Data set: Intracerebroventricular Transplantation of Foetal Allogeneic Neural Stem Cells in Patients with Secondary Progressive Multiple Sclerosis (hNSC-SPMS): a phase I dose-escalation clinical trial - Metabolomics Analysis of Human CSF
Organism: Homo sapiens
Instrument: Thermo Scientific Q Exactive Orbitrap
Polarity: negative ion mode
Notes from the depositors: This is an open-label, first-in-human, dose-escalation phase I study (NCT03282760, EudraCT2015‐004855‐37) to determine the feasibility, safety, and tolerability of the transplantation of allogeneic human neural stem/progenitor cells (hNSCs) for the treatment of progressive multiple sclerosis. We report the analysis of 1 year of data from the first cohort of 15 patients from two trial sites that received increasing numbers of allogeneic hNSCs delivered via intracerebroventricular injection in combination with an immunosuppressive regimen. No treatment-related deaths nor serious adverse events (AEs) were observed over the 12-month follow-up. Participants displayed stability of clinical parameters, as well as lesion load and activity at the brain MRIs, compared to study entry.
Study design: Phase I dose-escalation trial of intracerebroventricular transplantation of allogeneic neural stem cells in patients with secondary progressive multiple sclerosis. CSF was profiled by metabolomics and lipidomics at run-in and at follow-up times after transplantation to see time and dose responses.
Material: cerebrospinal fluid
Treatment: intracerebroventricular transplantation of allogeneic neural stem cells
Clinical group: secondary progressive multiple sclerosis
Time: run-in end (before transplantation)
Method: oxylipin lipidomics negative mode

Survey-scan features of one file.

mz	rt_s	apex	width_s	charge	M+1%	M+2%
229.1806	273	2.3e4	6	-	-	-
464.2373	273	2.3e4	18	-	-	-
485.0203	274	3.6e4	3	1	41	69
564.3311	274	2.5e4	2	-	-	-
303.9889	274	4.1e4	18	-	-	-
179.0557	274	2.7e4	4	-	-	-
158.8922	274	2.6e4	19	-	-	-
164.8947	274	2.3e4	18	-	-	-
407.2571	274	1.6e5	3	1	27	33
411.1578	274	3.6e4	18	-	-	-
405.0349	274	2.5e4	4	-	-	-
431.3165	274	2.3e4	2	-	-	-
409.2728	275	1.1e5	2	1	30	29
523.0622	275	7.3e4	3	-	-	-
248.9604	275	4.9e4	19	-	-	-
503.2866	276	3.4e4	3	-	-	-
373.1631	276	2.6e4	7	-	-	-
305.1760	276	2.1e5	8	1	20	-
213.1492	276	5.8e4	19	-	-	-
291.0162	276	2.9e4	3	-	-	-
125.0344	276	2.8e4	18	-	-	-
307.0473	276	4.3e4	3	-	-	-
233.0281	276	3.2e4	4	-	-	-
425.0712	277	7.5e4	5	1	31	-
301.0407	277	4.2e4	3	-	-	-
141.0658	277	3.3e4	18	-	-	-
323.1900	277	1.8e5	3	1	16	-
588.3311	277	1.7e5	2	1	33	-
243.1965	277	1.1e5	3	1	15	-
300.0432	277	1.1e5	3	-	-	-
524.2784	277	7.8e4	2	1	34	-
316.0570	277	6.5e4	3	-	-	-
317.0543	277	5.0e4	3	-	-	-
424.0743	277	4.0e4	9	-	-	-
297.5816	277	3.3e4	2	-	-	-
477.1290	277	2.7e4	15	-	-	-
365.0347	277	2.4e4	4	-	-	-
433.0120	278	8.6e4	4	1	31	21
335.1901	278	7.2e4	3	-	-	-
479.0177	278	6.1e4	2	1	37	-
156.8939	278	3.7e4	18	-	-	-
223.3754	278	3.6e4	3	-	-	-
199.1697	278	3.3e4	3	-	-	-
128.0341	278	3.3e4	19	-	-	-
192.9282	278	2.8e4	17	-	-	-
164.8203	278	2.8e4	3	-	-	-
182.0815	278	2.4e4	18	-	-	-
171.0191	278	2.3e4	19	-	-	-
337.1848	278	2.3e4	13	-	-	-
759.0439	278	7.9e4	3	1	57	55
713.0532	278	5.1e4	2	1	49	35
199.1334	278	4.3e4	20	-	-	-
121.0395	278	3.7e4	19	-	-	-
222.6787	278	3.1e4	5	-	-	-
512.2370	278	2.4e4	18	-	-	-
569.0678	278	2.4e4	3	-	-	-
667.0485	278	1.6e5	3	1	60	41
418.9587	278	1.5e5	3	1	37	20
689.0929	278	1.0e5	3	1	58	39
639.0324	278	1.0e5	2	1	32	-
576.9974	278	6.3e4	2	1	47	30
662.0561	278	4.3e4	3	1	55	-
581.0496	278	4.3e4	3	1	52	-
249.9781	278	4.2e4	18	-	-	-
683.0929	278	3.4e4	3	-	-	-
205.1593	279	7.0e4	2	-	-	-
137.0709	279	5.5e4	19	-	-	-
203.0596	279	3.7e4	19	-	-	-
166.0864	279	3.6e4	19	-	-	-
105.0445	279	2.6e4	18	-	-	-
136.0505	279	2.5e4	18	-	-	-
571.1116	279	2.4e4	17	-	-	-
437.1983	279	2.2e4	8	-	-	-
393.1720	280	2.6e5	7	1	21	4
282.9952	280	1.5e5	5	-	-	-
564.3310	280	1.4e5	2	1	30	-
499.0722	280	4.8e4	5	1	40	62
449.0979	280	3.4e4	2	-	-	-
583.1197	280	3.5e5	2	1	44	31
241.0389	280	2.5e5	2	-	-	-
573.0910	280	2.0e5	2	1	44	62
317.0371	280	7.1e4	3	-	-	-
403.0923	280	6.8e4	2	1	27	-
627.1466	280	5.0e4	2	-	-	-
379.1891	280	4.6e4	2	-	-	-
461.1589	280	4.2e4	5	-	-	-
164.0821	280	3.7e4	19	-	-	-
241.1808	280	3.5e4	19	-	-	-
628.1471	280	3.4e4	2	-	-	-
283.9944	280	3.3e4	5	-	-	-
242.0379	280	3.2e4	4	-	-	-
524.0625	280	3.2e4	3	-	-	-
183.0112	280	2.7e4	8	-	-	-
161.8931	280	2.3e4	17	-	-	-
297.2436	281	9.6e4	17	-	-	-
537.1143	281	7.2e4	2	1	34	-
399.2753	281	3.9e4	3	-	-	-
420.3050	281	3.5e4	2	-	-	-
133.0396	281	2.5e4	18	-	-	-
385.1398	281	2.3e4	5	-	-	-
361.1670	281	9.8e4	3	1	15	-
527.0209	281	7.7e4	2	1	38	24
383.1431	281	6.1e4	5	-	-	-
283.2645	281	5.9e4	23	-	-	-
143.0452	281	4.9e4	19	-	-	-
255.1965	281	4.3e4	18	-	-	-
506.0517	281	4.1e4	6	-	-	-
160.8918	281	3.9e4	19	-	-	-
500.2788	281	3.4e4	2	-	-	-
351.1383	281	2.3e4	2	-	-	-
507.0493	281	2.3e4	6	-	-	-
495.0491	282	2.7e5	2	1	43	24
299.2593	282	1.9e5	3	1	20	-
449.0435	282	8.6e4	3	1	39	24
367.2162	282	7.4e4	3	-	-	-
485.0204	282	5.7e4	2	-	-	-
653.3019	282	3.5e4	2	1	48	-
367.2452	282	3.2e4	12	-	-	-
487.0175	282	3.1e4	2	-	-	-
259.1191	282	3.8e4	2	-	-	-
291.2004	282	3.4e4	3	-	-	-
116.9196	282	2.8e4	16	-	-	-
389.0415	283	3.8e4	8	-	-	-
164.8179	283	2.9e4	2	-	-	-
560.3807	283	2.3e4	2	-	-	-
179.0707	283	2.3e4	11	-	-	-
493.0699	283	1.7e5	3	1	39	28
483.0410	283	5.1e4	2	1	28	53
327.2543	283	2.7e4	3	-	-	-
411.2423	283	3.3e4	3	-	-	-
499.0722	284	4.3e4	3	1	41	60
509.1006	285	3.2e4	2	-	-	-
333.1381	285	3.5e4	4	-	-	-
379.1436	285	2.7e4	3	-	-	-
523.0623	285	3.3e5	2	1	44	25
559.0393	285	3.1e4	4	-	-	-
451.0230	285	2.7e4	2	-	-	-
271.2281	286	1.1e5	3	1	17	-
349.2058	286	4.5e4	3	-	-	-
305.2157	286	3.1e4	4	-	-	-
295.0317	286	2.4e4	2	-	-	-
659.1183	286	2.2e5	2	1	64	33
649.0892	286	8.2e4	2	1	61	69
613.1133	286	3.1e4	2	1	60	-
571.0470	286	3.1e4	2	-	-	-
703.1450	286	2.8e4	2	-	-	-
159.0085	286	2.4e4	2	-	-	-
376.0425	286	2.3e4	3	-	-	-
525.0413	287	1.4e5	2	1	36	29
125.0708	287	3.4e4	18	-	-	-
595.1012	287	3.3e4	3	-	-	-
450.0444	287	3.0e4	2	-	-	-
561.0179	287	3.0e4	2	-	-	-
134.0348	287	2.8e4	19	-	-	-
388.0973	287	2.3e4	2	-	-	-
493.1241	287	2.6e5	2	1	34	21
407.0867	287	2.3e5	2	1	19	-
685.1156	287	1.4e5	1	-	-	-
686.1162	287	1.0e5	1	1	64	26
477.0752	287	8.8e4	1	1	37	-
339.2906	287	7.4e4	2	-	-	-
443.0630	287	7.3e4	2	-	-	-
471.0802	287	6.1e4	2	-	-	-
671.4165	287	6.1e4	2	-	-	-
743.1398	287	4.8e4	2	-	-	-
745.1388	287	2.9e4	2	-	-	-
241.0025	287	2.3e4	1	-	-	-
313.0424	288	3.4e5	3	-	-	-
387.0610	288	1.3e5	2	-	-	-
359.0476	288	5.1e4	2	-	-	-
417.0710	288	4.7e4	2	-	-	-
379.2683	288	3.1e4	16	-	-	-
757.1552	288	2.8e4	1	-	-	-
527.0204	288	2.8e5	2	-	-	-
614.0762	288	1.4e5	2	-	-	-
239.6694	289	2.3e5	3	-	-	-
613.0761	289	2.2e5	4	-	-	-
224.6712	289	2.1e5	3	-	-	-
137.0263	289	2.0e5	3	-	-	-
103.0387	289	1.7e5	23	-	-	-
212.0455	289	1.7e5	3	-	-	-
505.0519	289	1.5e5	3	-	-	-
450.0622	289	1.2e5	1	-	-	-
133.9848	289	9.7e4	3	-	-	-
431.0328	289	2.9e5	2	-	-	-
433.0115	289	2.7e5	3	-	-	-
449.0440	289	1.9e5	3	-	-	-
358.9930	289	1.6e5	3	-	-	-
227.0036	289	1.6e5	6	-	-	-
300.0257	289	1.3e5	7	-	-	-
240.6639	289	1.3e5	3	-	-	-
178.0981	289	8.9e4	2	-	-	-
135.0471	289	3.1e5	3	-	-	-
169.0335	289	2.7e5	3	-	-	-
552.1487	289	2.2e5	3	-	-	-
118.9611	289	2.1e5	3	-	-	-
565.1632	289	1.8e5	3	-	-	-
224.6755	289	1.6e5	2	-	-	-
540.3306	289	1.5e5	3	-	-	-
207.0869	289	1.3e5	4	-	-	-
